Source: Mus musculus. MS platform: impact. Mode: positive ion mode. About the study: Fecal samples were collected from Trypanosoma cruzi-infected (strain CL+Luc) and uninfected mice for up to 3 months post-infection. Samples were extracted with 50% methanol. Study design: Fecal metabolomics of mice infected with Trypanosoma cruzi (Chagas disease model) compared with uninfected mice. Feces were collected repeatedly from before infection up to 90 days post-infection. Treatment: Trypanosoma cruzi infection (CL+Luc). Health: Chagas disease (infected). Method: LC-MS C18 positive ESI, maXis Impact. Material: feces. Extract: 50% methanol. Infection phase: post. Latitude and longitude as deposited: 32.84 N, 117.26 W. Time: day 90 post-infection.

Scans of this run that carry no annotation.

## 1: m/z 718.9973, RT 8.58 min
Mass: 103.045, 115.082, 117.097, 157.108, 157.127, 175.138, 233.179, 313.203, 375.201, 389.255, 433.243, 447.294, 491.282, 505.329, 549.324, 607.365, 665.409, 692.470
Abund: 56, 26, 100, 27, 40, 63, 34, 29, 27, 44, 46, 52, 36, 38, 38, 32, 41, 31

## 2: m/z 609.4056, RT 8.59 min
Mass: 87.052, 99.086, 117.097, 157.126, 175.139, 233.180, 369.354, 389.250, 447.295, 448.300, 505.333, 527.314, 551.710, 606.062, 606.396, 606.733, 607.067, 607.404
Abund: 15, 11, 16, 13, 14, 11, 13, 14, 21, 11, 19, 11, 15, 87, 100, 72, 28, 19

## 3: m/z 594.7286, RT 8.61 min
Mass: 103.046, 117.097, 175.138, 313.205, 331.213, 389.253, 407.190, 418.242, 447.293, 465.232, 505.299, 505.338, 563.374, 581.310, 591.392, 591.723, 592.051, 592.384
Abund: 14, 33, 18, 19, 25, 31, 15, 11, 32, 16, 12, 16, 12, 16, 100, 82, 59, 23

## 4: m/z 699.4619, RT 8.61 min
Mass: 87.049, 117.098, 133.092, 157.109, 157.127, 175.139, 313.203, 389.215, 389.252, 390.261, 447.262, 505.303, 563.342, 639.425, 639.752, 670.467, 697.085, 699.460
Abund: 2, 6, 2, 4, 2, 4, 2, 2, 2, 2, 4, 3, 2, 2, 3, 2, 2, 100

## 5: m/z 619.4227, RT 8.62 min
Mass: 87.053, 99.087, 117.098, 133.094, 157.127, 175.139, 177.117, 313.205, 331.213, 389.252, 445.277, 447.290, 448.299, 505.340, 539.309, 563.375, 597.349, 617.412
Abund: 37, 35, 100, 49, 53, 66, 55, 40, 32, 47, 30, 64, 33, 65, 29, 42, 59, 45

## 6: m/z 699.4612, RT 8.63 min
Mass: 99.088, 117.061, 117.096, 157.109, 175.138, 233.177, 389.216, 389.252, 447.258, 447.298, 505.297, 505.337, 563.341, 621.387, 639.760, 670.458, 679.429, 699.460
Abund: 3, 3, 5, 3, 6, 2, 4, 3, 3, 3, 3, 2, 3, 3, 2, 3, 3, 100

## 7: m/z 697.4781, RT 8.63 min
Mass: 99.086, 115.081, 117.061, 117.097, 157.110, 175.138, 186.129, 233.176, 389.217, 447.265, 447.294, 505.301, 505.342, 563.339, 621.381, 639.423, 670.457, 679.428
Abund: 37, 48, 51, 100, 33, 82, 36, 52, 59, 30, 54, 30, 34, 37, 44, 31, 54, 30

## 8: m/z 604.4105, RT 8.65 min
Mass: 115.082, 117.097, 157.107, 175.139, 233.182, 313.203, 331.211, 389.252, 404.238, 433.258, 437.235, 447.290, 462.288, 505.335, 549.352, 553.321, 601.048, 601.402
Abund: 47, 83, 36, 100, 46, 46, 78, 89, 50, 53, 48, 89, 50, 64, 47, 39, 66, 48

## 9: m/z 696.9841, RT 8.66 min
Mass: 87.053, 99.086, 108.092, 115.082, 117.097, 133.092, 157.108, 157.128, 175.137, 233.178, 389.225, 447.258, 505.330, 563.342, 563.376, 621.383, 670.466, 693.477
Abund: 29, 27, 24, 27, 100, 34, 28, 25, 54, 29, 25, 35, 47, 26, 24, 32, 33, 42

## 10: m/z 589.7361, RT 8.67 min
Mass: 87.051, 115.081, 117.094, 133.091, 175.137, 177.118, 331.211, 371.247, 389.256, 393.215, 447.294, 505.331, 527.832, 563.371, 567.331, 586.365, 586.706, 587.378
Abund: 44, 39, 83, 42, 58, 33, 62, 35, 100, 56, 99, 53, 38, 52, 39, 31, 41, 33

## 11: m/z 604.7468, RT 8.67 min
Mass: 99.088, 115.083, 117.099, 175.137, 177.120, 233.181, 331.210, 389.252, 404.234, 437.238, 447.295, 491.307, 505.331, 520.321, 520.836, 563.376, 601.392, 601.710
Abund: 56, 44, 79, 55, 61, 32, 52, 100, 36, 46, 72, 37, 41, 46, 35, 47, 52, 58

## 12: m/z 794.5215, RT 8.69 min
Mass: 117.098, 157.109, 175.138, 186.131, 233.179, 347.170, 389.252, 405.215, 447.294, 521.298, 563.376, 579.342, 637.375, 695.422, 753.463, 791.837, 792.534, 794.521
Abund: 8, 3, 6, 5, 3, 2, 4, 2, 4, 3, 2, 2, 3, 4, 3, 3, 2, 100

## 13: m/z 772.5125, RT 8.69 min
Mass: 103.046, 115.082, 117.096, 157.110, 157.128, 175.139, 233.179, 313.205, 389.252, 419.228, 447.290, 505.339, 535.311, 593.345, 621.416, 651.396, 709.441, 772.509
Abund: 2, 2, 6, 2, 3, 6, 4, 2, 2, 3, 3, 3, 2, 2, 2, 3, 3, 100

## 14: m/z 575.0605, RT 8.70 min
Mass: 87.050, 103.046, 117.095, 133.090, 175.139, 233.181, 313.203, 331.214, 371.239, 389.249, 407.227, 418.268, 447.295, 476.801, 487.324, 505.326, 564.380, 573.368
Abund: 47, 39, 58, 65, 63, 55, 67, 44, 42, 97, 38, 41, 100, 42, 41, 67, 40, 57

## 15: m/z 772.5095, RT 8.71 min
Mass: 103.046, 115.081, 117.097, 157.124, 175.138, 186.127, 389.255, 419.227, 447.296, 477.272, 505.336, 535.311, 563.372, 593.356, 651.397, 709.436, 767.479, 772.509
Abund: 2, 2, 6, 3, 5, 3, 4, 3, 5, 3, 4, 2, 3, 3, 2, 4, 4, 100

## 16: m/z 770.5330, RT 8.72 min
Mass: 103.046, 115.081, 117.097, 157.113, 175.139, 186.129, 205.111, 233.180, 389.253, 447.297, 477.269, 505.335, 563.377, 593.357, 651.397, 709.438, 767.482, 768.479
Abund: 32, 31, 100, 54, 81, 40, 30, 35, 52, 57, 38, 30, 38, 38, 50, 44, 55, 33

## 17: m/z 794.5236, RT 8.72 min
Mass: 87.051, 117.097, 157.108, 157.127, 175.137, 233.180, 313.203, 331.212, 389.255, 405.213, 447.293, 505.333, 521.292, 637.378, 695.417, 753.461, 791.515, 794.522
Abund: 2, 8, 4, 4, 5, 3, 3, 3, 5, 3, 5, 3, 3, 3, 4, 4, 3, 100

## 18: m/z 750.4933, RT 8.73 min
Mass: 103.046, 117.096, 157.110, 175.138, 186.132, 389.254, 447.296, 491.285, 505.341, 549.327, 607.366, 665.409, 723.454, 747.485, 747.821, 748.159, 748.487, 750.495
Abund: 3, 5, 3, 5, 3, 5, 4, 3, 3, 4, 2, 3, 4, 10, 11, 6, 4, 100

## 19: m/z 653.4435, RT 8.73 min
Mass: 89.067, 99.086, 117.096, 133.091, 175.138, 177.116, 371.246, 389.251, 447.294, 505.337, 563.391, 593.369, 595.403, 595.729, 596.071, 650.097, 650.422, 651.411
Abund: 43, 46, 80, 30, 49, 54, 32, 59, 51, 45, 40, 31, 100, 52, 49, 42, 34, 33

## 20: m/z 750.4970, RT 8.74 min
Mass: 99.087, 103.045, 117.097, 157.128, 175.138, 186.129, 389.253, 447.296, 505.334, 549.325, 607.373, 665.409, 723.453, 747.486, 747.823, 748.157, 748.494, 750.495
Abund: 3, 2, 6, 2, 4, 3, 3, 3, 2, 2, 2, 2, 2, 9, 11, 7, 2, 100

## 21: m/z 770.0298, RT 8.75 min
Mass: 103.046, 115.083, 117.098, 157.127, 175.139, 186.130, 233.180, 389.249, 447.296, 505.333, 535.308, 593.354, 651.390, 709.432, 766.523, 767.013, 767.484, 768.483
Abund: 33, 42, 98, 42, 100, 30, 46, 44, 46, 34, 39, 42, 42, 32, 70, 62, 59, 39

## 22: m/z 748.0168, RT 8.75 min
Mass: 103.046, 117.097, 175.139, 186.129, 313.201, 389.254, 433.246, 447.293, 491.287, 505.336, 549.321, 607.374, 723.458, 744.506, 744.844, 745.180, 745.511, 745.848
Abund: 41, 100, 91, 44, 39, 77, 46, 58, 44, 46, 41, 55, 46, 46, 78, 72, 76, 42

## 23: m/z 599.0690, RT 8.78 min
Mass: 103.045, 117.097, 157.108, 175.139, 313.199, 363.169, 389.252, 421.209, 425.246, 447.296, 505.336, 512.317, 563.374, 595.345, 596.056, 596.393, 596.722, 597.056
Abund: 21, 60, 15, 35, 30, 30, 44, 21, 21, 45, 25, 16, 19, 19, 100, 85, 37, 28

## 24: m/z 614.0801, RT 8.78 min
Mass: 87.051, 103.047, 117.097, 133.092, 157.127, 175.136, 233.183, 313.201, 389.254, 407.191, 447.290, 505.336, 610.733, 611.071, 611.405, 611.740, 612.072, 612.412
Abund: 7, 7, 20, 7, 8, 8, 9, 9, 18, 12, 12, 10, 59, 100, 56, 26, 7, 7

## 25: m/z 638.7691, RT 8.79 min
Mass: 99.087, 115.083, 117.097, 133.091, 157.129, 175.138, 331.210, 371.243, 389.255, 447.296, 481.262, 487.323, 505.339, 563.378, 597.350, 621.419, 635.415, 636.428
Abund: 32, 50, 100, 60, 42, 46, 35, 30, 85, 100, 42, 29, 63, 82, 32, 43, 58, 34

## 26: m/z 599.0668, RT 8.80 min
Mass: 117.098, 133.091, 175.138, 363.167, 389.253, 396.229, 421.216, 447.291, 454.272, 505.341, 537.292, 563.379, 595.334, 596.059, 596.395, 596.726, 597.062, 597.393
Abund: 16, 11, 20, 11, 16, 8, 9, 18, 10, 10, 8, 15, 8, 100, 65, 41, 19, 9

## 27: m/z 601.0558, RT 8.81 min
Mass: 99.086, 103.045, 117.096, 133.092, 157.110, 175.137, 313.201, 363.165, 367.206, 389.253, 421.208, 447.298, 483.287, 505.334, 537.291, 563.371, 595.328, 601.055
Abund: 5, 7, 14, 6, 5, 9, 8, 7, 6, 10, 4, 16, 5, 6, 6, 5, 6, 100

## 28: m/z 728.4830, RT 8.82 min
Mass: 117.097, 157.128, 175.140, 186.128, 233.178, 313.201, 389.219, 389.254, 447.262, 447.294, 448.259, 505.298, 505.334, 563.349, 621.380, 679.453, 703.793, 728.482
Abund: 6, 2, 5, 3, 3, 3, 3, 5, 4, 5, 2, 4, 3, 3, 3, 2, 2, 100

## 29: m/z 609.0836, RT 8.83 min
Mass: 89.066, 117.097, 157.128, 175.138, 313.207, 389.215, 389.256, 390.261, 393.212, 440.271, 447.300, 451.254, 469.291, 498.313, 505.336, 563.379, 567.327, 606.398
Abund: 33, 100, 40, 89, 36, 30, 63, 37, 39, 30, 55, 31, 33, 39, 48, 58, 41, 31

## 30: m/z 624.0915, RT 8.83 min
Mass: 87.051, 115.082, 117.097, 133.092, 175.138, 177.120, 313.202, 331.209, 371.239, 389.254, 437.241, 447.295, 505.332, 553.317, 563.378, 620.741, 621.408, 622.033
Abund: 37, 34, 93, 35, 81, 31, 42, 40, 32, 67, 33, 100, 67, 36, 47, 33, 51, 89

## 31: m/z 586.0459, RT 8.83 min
Mass: 99.088, 103.046, 117.097, 175.138, 177.120, 299.143, 300.144, 313.204, 331.213, 371.246, 389.252, 447.295, 490.297, 505.340, 563.367, 582.874, 583.376, 586.043
Abund: 7, 7, 7, 12, 7, 34, 10, 10, 11, 8, 15, 13, 6, 10, 9, 19, 12, 100

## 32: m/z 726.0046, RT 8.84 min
Mass: 87.051, 99.087, 117.061, 117.096, 175.138, 186.129, 233.180, 313.205, 389.255, 447.265, 447.291, 505.302, 505.334, 563.349, 621.393, 663.785, 722.495, 723.139
Abund: 32, 35, 35, 100, 69, 39, 28, 27, 59, 44, 46, 27, 31, 39, 34, 27, 57, 42

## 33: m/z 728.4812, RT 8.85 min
Mass: 87.051, 99.088, 115.081, 117.062, 117.097, 157.110, 175.137, 186.129, 389.255, 447.258, 447.293, 505.304, 563.345, 621.390, 679.424, 699.485, 703.797, 728.481
Abund: 2, 2, 2, 3, 6, 4, 6, 3, 4, 4, 5, 3, 3, 3, 2, 3, 2, 100

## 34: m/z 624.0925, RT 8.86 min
Mass: 99.086, 103.047, 117.098, 133.093, 233.181, 389.254, 433.265, 447.297, 448.303, 495.283, 505.337, 553.315, 563.372, 620.403, 620.733, 621.070, 621.417, 622.029
Abund: 24, 36, 26, 27, 28, 50, 25, 56, 24, 27, 42, 25, 23, 35, 61, 58, 48, 100

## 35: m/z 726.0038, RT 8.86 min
Mass: 117.059, 117.097, 157.129, 175.139, 186.129, 233.181, 389.253, 447.261, 447.293, 505.302, 505.335, 506.336, 621.385, 663.778, 699.478, 722.497, 722.993, 723.126
Abund: 19, 64, 32, 63, 32, 21, 27, 28, 38, 30, 30, 20, 27, 22, 28, 100, 34, 23

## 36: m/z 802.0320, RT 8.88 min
Mass: 99.087, 103.046, 117.098, 157.128, 175.139, 186.130, 233.179, 361.184, 389.252, 419.228, 447.295, 505.333, 535.311, 593.352, 651.397, 709.431, 767.474, 802.031
Abund: 3, 3, 6, 3, 5, 3, 4, 3, 4, 3, 5, 3, 3, 3, 3, 3, 3, 100

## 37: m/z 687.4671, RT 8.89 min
Mass: 99.087, 115.081, 117.097, 133.093, 157.128, 166.095, 175.138, 313.205, 389.253, 447.295, 505.333, 563.378, 621.416, 629.419, 629.755, 630.090, 684.444, 685.412
Abund: 38, 34, 100, 57, 48, 40, 78, 36, 69, 70, 74, 57, 51, 62, 72, 44, 37, 38

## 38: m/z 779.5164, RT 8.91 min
Mass: 99.087, 103.045, 117.097, 157.110, 175.138, 186.129, 233.180, 313.200, 389.253, 433.238, 447.295, 491.284, 505.337, 549.328, 563.378, 607.367, 723.451, 779.517
Abund: 3, 3, 6, 3, 6, 4, 3, 3, 4, 3, 4, 3, 3, 2, 3, 4, 3, 100

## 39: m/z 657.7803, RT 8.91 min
Mass: 87.051, 115.081, 117.097, 133.091, 175.138, 177.118, 186.130, 233.179, 389.253, 447.291, 505.337, 563.380, 600.069, 609.383, 621.422, 654.760, 655.096, 655.429
Abund: 26, 35, 100, 49, 66, 33, 27, 29, 81, 67, 41, 28, 27, 32, 37, 43, 36, 53

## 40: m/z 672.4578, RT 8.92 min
Mass: 87.051, 115.082, 117.097, 133.092, 175.138, 177.118, 313.206, 389.254, 447.297, 505.340, 563.372, 614.742, 615.083, 665.417, 669.446, 669.768, 669.949, 670.459
Abund: 5, 6, 16, 15, 11, 5, 6, 11, 8, 8, 6, 6, 7, 6, 26, 7, 19, 100

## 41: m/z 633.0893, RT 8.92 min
Mass: 89.068, 117.097, 175.136, 233.180, 313.206, 331.213, 389.217, 389.254, 407.193, 447.295, 505.335, 563.357, 621.416, 630.078, 630.417, 630.747, 631.084, 631.412
Abund: 12, 28, 23, 12, 15, 13, 13, 20, 19, 27, 21, 13, 11, 88, 100, 65, 37, 29

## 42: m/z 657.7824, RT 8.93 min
Mass: 87.050, 89.067, 99.087, 115.083, 117.099, 133.091, 157.127, 175.138, 233.180, 371.242, 389.255, 433.276, 447.298, 505.335, 563.372, 654.417, 654.760, 655.433
Abund: 45, 74, 75, 48, 100, 55, 51, 72, 46, 47, 71, 42, 73, 49, 84, 43, 83, 79

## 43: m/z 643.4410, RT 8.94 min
Mass: 99.088, 115.080, 117.097, 133.092, 157.128, 175.137, 177.118, 331.211, 389.250, 405.248, 447.295, 451.215, 505.335, 621.419, 640.080, 640.414, 640.748, 641.434
Abund: 25, 26, 100, 50, 31, 59, 48, 26, 49, 25, 39, 24, 35, 23, 33, 61, 24, 47

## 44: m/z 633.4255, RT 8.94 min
Mass: 103.046, 117.097, 133.093, 157.128, 175.138, 331.212, 389.257, 407.191, 447.292, 505.336, 523.275, 563.378, 621.418, 630.081, 630.417, 630.752, 631.083, 631.423
Abund: 6, 25, 6, 6, 12, 8, 10, 7, 11, 11, 6, 6, 7, 60, 100, 47, 17, 9

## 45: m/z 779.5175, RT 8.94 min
Mass: 99.086, 117.097, 157.108, 157.128, 175.138, 186.130, 233.180, 389.254, 447.296, 491.286, 505.339, 549.326, 607.369, 621.422, 665.412, 723.457, 737.501, 779.516
Abund: 3, 7, 3, 4, 5, 3, 3, 4, 4, 3, 3, 3, 2, 2, 2, 3, 2, 100

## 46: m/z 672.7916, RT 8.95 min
Mass: 117.097, 133.092, 175.137, 177.117, 233.177, 331.211, 389.250, 447.293, 505.333, 614.741, 621.421, 669.098, 669.436, 669.762, 669.952, 670.105, 670.457, 670.961
Abund: 24, 15, 15, 8, 10, 8, 8, 13, 13, 10, 10, 9, 32, 10, 15, 9, 100, 87

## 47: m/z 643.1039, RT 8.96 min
Mass: 89.067, 99.089, 115.082, 117.097, 133.092, 175.138, 177.118, 331.212, 375.233, 389.256, 447.292, 491.311, 505.333, 520.331, 563.371, 639.905, 640.087, 640.418
Abund: 33, 29, 53, 100, 47, 68, 34, 40, 28, 55, 71, 29, 55, 29, 47, 30, 53, 74

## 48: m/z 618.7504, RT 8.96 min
Mass: 115.083, 117.096, 157.130, 175.137, 177.120, 233.179, 331.216, 363.165, 371.246, 389.254, 447.294, 505.332, 563.379, 615.404, 615.742, 616.073, 616.411, 616.741
Abund: 11, 19, 11, 25, 11, 18, 13, 14, 11, 29, 26, 26, 17, 100, 98, 61, 38, 11

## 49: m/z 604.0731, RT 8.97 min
Mass: 87.050, 103.045, 115.081, 117.097, 175.139, 233.178, 313.202, 377.182, 389.252, 435.223, 447.292, 448.301, 493.267, 505.337, 563.377, 600.726, 601.057, 601.404
Abund: 57, 34, 36, 78, 58, 29, 43, 40, 75, 32, 100, 29, 40, 61, 49, 65, 89, 39

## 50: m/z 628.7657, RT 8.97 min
Mass: 99.088, 103.046, 115.081, 117.098, 133.091, 175.140, 177.119, 233.177, 331.105, 389.252, 447.294, 505.334, 563.378, 621.415, 625.391, 625.742, 626.077, 626.407
Abund: 59, 33, 54, 100, 73, 81, 43, 52, 33, 65, 62, 60, 36, 50, 51, 54, 46, 41

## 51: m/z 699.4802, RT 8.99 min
Mass: 99.087, 117.097, 133.093, 157.111, 175.139, 186.129, 233.180, 313.204, 331.212, 389.253, 447.297, 505.338, 506.342, 563.380, 564.384, 621.421, 679.461, 699.481
Abund: 2, 7, 2, 2, 6, 2, 3, 2, 2, 6, 7, 7, 2, 5, 2, 5, 3, 100

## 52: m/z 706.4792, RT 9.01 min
Mass: 87.052, 89.067, 99.087, 115.081, 117.098, 133.092, 157.130, 175.138, 177.118, 493.300, 637.412, 648.773, 649.108, 699.768, 703.457, 703.793, 704.128, 704.459
Abund: 40, 35, 51, 42, 100, 95, 46, 82, 56, 26, 31, 55, 50, 26, 54, 36, 26, 30

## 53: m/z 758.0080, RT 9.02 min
Mass: 99.088, 115.082, 117.097, 157.129, 175.138, 186.129, 233.180, 389.255, 447.297, 505.307, 505.329, 563.344, 563.380, 621.384, 621.414, 679.427, 737.477, 758.006
Abund: 4, 3, 9, 4, 9, 4, 5, 6, 9, 5, 5, 4, 5, 4, 4, 5, 7, 100

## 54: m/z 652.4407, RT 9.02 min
Mass: 99.087, 103.046, 115.082, 117.097, 133.093, 175.140, 233.181, 255.156, 389.253, 590.404, 590.746, 630.085, 630.420, 649.417, 649.752, 650.085, 650.422, 650.752
Abund: 23, 32, 23, 39, 22, 34, 29, 24, 45, 27, 24, 52, 54, 100, 98, 49, 58, 25

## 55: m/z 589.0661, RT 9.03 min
Mass: 117.098, 133.093, 175.141, 233.182, 299.144, 300.147, 301.159, 313.201, 389.251, 447.291, 505.344, 563.374, 586.056, 586.387, 586.723, 587.057, 587.392, 587.547
Abund: 36, 13, 23, 13, 63, 45, 52, 21, 15, 20, 20, 17, 70, 100, 41, 25, 16, 13

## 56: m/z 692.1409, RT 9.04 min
Mass: 87.050, 89.066, 99.088, 115.081, 117.098, 133.093, 144.083, 157.129, 175.138, 177.117, 233.180, 389.256, 447.291, 563.377, 688.453, 688.782, 689.121, 689.449
Abund: 30, 36, 30, 29, 100, 61, 27, 29, 50, 30, 45, 31, 43, 36, 27, 39, 45, 29

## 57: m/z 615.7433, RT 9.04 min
Mass: 87.052, 115.082, 117.097, 133.093, 175.138, 233.180, 313.202, 331.215, 349.186, 389.252, 407.225, 418.260, 447.290, 505.337, 563.379, 581.355, 612.401, 615.743
Abund: 4, 5, 12, 6, 9, 5, 4, 8, 7, 13, 4, 5, 16, 10, 9, 5, 6, 100

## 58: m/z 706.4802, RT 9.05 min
Mass: 99.086, 115.082, 117.097, 133.092, 157.129, 175.137, 233.183, 447.295, 505.337, 563.380, 621.431, 648.772, 649.103, 679.463, 699.101, 703.119, 703.449, 703.786
Abund: 48, 56, 82, 71, 57, 100, 44, 49, 43, 39, 39, 95, 73, 34, 39, 36, 57, 38

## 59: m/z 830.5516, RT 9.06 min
Mass: 103.044, 117.097, 157.110, 157.125, 175.137, 186.130, 233.177, 389.255, 447.296, 477.276, 505.339, 563.378, 593.350, 651.393, 709.437, 767.482, 825.519, 830.552
Abund: 3, 8, 6, 4, 6, 5, 5, 4, 6, 3, 4, 5, 3, 4, 4, 4, 4, 100

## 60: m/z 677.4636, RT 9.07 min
Mass: 87.051, 89.067, 99.087, 115.083, 117.098, 133.092, 157.127, 175.137, 177.117, 233.181, 389.249, 447.297, 505.335, 593.392, 653.419, 674.108, 674.445, 675.112
Abund: 48, 51, 56, 42, 100, 68, 47, 74, 48, 40, 35, 45, 29, 31, 30, 53, 59, 41

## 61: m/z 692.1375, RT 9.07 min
Mass: 99.087, 115.081, 117.098, 133.091, 157.127, 175.138, 177.119, 186.128, 233.179, 389.251, 447.294, 505.338, 563.376, 621.415, 688.447, 688.786, 689.115, 689.450
Abund: 41, 43, 100, 39, 49, 81, 27, 39, 47, 46, 71, 47, 39, 30, 31, 38, 37, 34

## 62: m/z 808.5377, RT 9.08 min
Mass: 99.086, 103.046, 117.096, 157.109, 157.127, 175.138, 186.129, 233.179, 389.255, 433.245, 447.296, 491.282, 505.336, 607.370, 665.410, 723.450, 781.494, 808.538
Abund: 3, 4, 8, 3, 3, 5, 5, 3, 4, 3, 5, 3, 4, 4, 4, 3, 4, 100

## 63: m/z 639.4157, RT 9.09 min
Mass: 87.051, 103.046, 117.097, 133.093, 157.129, 175.138, 233.179, 313.199, 389.252, 447.293, 505.333, 563.372, 615.413, 617.405, 621.419, 637.187, 637.691, 639.412
Abund: 18, 6, 14, 10, 7, 10, 6, 7, 11, 7, 13, 6, 5, 7, 7, 6, 8, 100

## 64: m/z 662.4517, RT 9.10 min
Mass: 87.051, 99.086, 103.047, 115.081, 117.097, 133.092, 175.138, 177.119, 233.178, 447.292, 505.337, 521.325, 563.378, 593.389, 659.423, 659.767, 660.103, 660.436
Abund: 31, 34, 29, 27, 100, 60, 83, 30, 31, 49, 27, 26, 33, 29, 73, 68, 50, 43

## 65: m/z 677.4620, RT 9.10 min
Mass: 87.052, 89.066, 99.086, 115.081, 117.097, 133.093, 144.083, 157.127, 175.137, 177.121, 233.177, 389.250, 447.294, 505.333, 563.378, 637.406, 674.098, 674.453
Abund: 58, 39, 44, 33, 100, 95, 42, 48, 100, 60, 38, 44, 39, 45, 30, 31, 57, 38

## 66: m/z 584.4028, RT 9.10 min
Mass: 87.051, 117.097, 133.093, 175.139, 299.143, 300.149, 301.156, 313.202, 377.215, 389.257, 432.278, 435.254, 447.295, 505.333, 563.378, 581.717, 582.372, 582.871
Abund: 24, 49, 22, 41, 100, 27, 76, 25, 25, 49, 23, 29, 65, 45, 44, 30, 42, 42

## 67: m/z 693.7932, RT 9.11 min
Mass: 99.087, 115.081, 117.097, 133.091, 175.139, 177.119, 313.202, 331.213, 389.252, 447.295, 505.335, 563.381, 621.421, 679.454, 691.109, 691.752, 692.091, 693.791
Abund: 6, 8, 24, 8, 16, 7, 7, 7, 13, 16, 13, 10, 11, 10, 7, 11, 11, 100

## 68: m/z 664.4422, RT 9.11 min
Mass: 99.087, 115.082, 117.097, 133.092, 157.127, 175.137, 177.119, 389.250, 447.296, 505.336, 563.372, 609.411, 609.757, 621.413, 661.412, 661.753, 662.737, 664.439
Abund: 7, 6, 13, 11, 6, 8, 7, 12, 7, 6, 7, 8, 6, 7, 10, 10, 6, 100

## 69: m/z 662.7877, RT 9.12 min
Mass: 87.050, 99.087, 115.082, 117.097, 133.092, 157.129, 175.138, 177.118, 349.184, 389.251, 447.296, 505.333, 549.361, 563.378, 609.417, 659.432, 659.758, 660.097
Abund: 48, 45, 57, 100, 70, 35, 64, 41, 33, 54, 66, 65, 32, 55, 35, 43, 68, 49

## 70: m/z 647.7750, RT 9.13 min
Mass: 99.087, 115.082, 117.097, 133.093, 157.129, 175.139, 331.214, 333.189, 389.253, 419.264, 433.279, 447.294, 477.303, 505.335, 563.373, 644.755, 645.092, 645.419
Abund: 23, 30, 83, 48, 26, 65, 22, 23, 33, 24, 24, 36, 25, 26, 28, 60, 100, 24

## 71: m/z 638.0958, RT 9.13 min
Mass: 87.051, 89.067, 117.097, 133.090, 157.129, 175.138, 331.213, 389.250, 447.291, 505.335, 563.375, 621.419, 634.753, 635.088, 635.424, 635.756, 636.069, 636.101
Abund: 26, 11, 22, 13, 12, 19, 13, 14, 22, 17, 11, 11, 82, 100, 71, 42, 9, 10

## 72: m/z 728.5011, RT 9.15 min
Mass: 99.087, 117.097, 133.092, 157.110, 157.128, 175.138, 186.129, 233.180, 331.213, 389.253, 447.294, 505.336, 506.338, 563.378, 621.419, 679.462, 680.464, 728.500
Abund: 3, 6, 2, 3, 3, 5, 3, 3, 3, 7, 9, 7, 2, 5, 5, 4, 2, 100

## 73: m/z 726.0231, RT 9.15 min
Mass: 99.087, 115.082, 117.098, 157.110, 157.128, 175.138, 186.129, 233.178, 313.204, 331.212, 389.254, 447.295, 505.337, 563.377, 621.419, 679.463, 722.807, 723.140
Abund: 24, 35, 90, 36, 47, 84, 39, 47, 26, 33, 78, 100, 81, 65, 57, 44, 30, 24

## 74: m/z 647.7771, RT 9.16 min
Mass: 99.086, 115.082, 117.097, 133.092, 175.137, 177.118, 233.180, 313.202, 389.252, 393.213, 447.296, 505.333, 563.377, 621.420, 644.421, 644.757, 645.093, 645.429
Abund: 43, 54, 100, 50, 81, 39, 39, 37, 56, 33, 66, 71, 47, 42, 36, 74, 51, 36
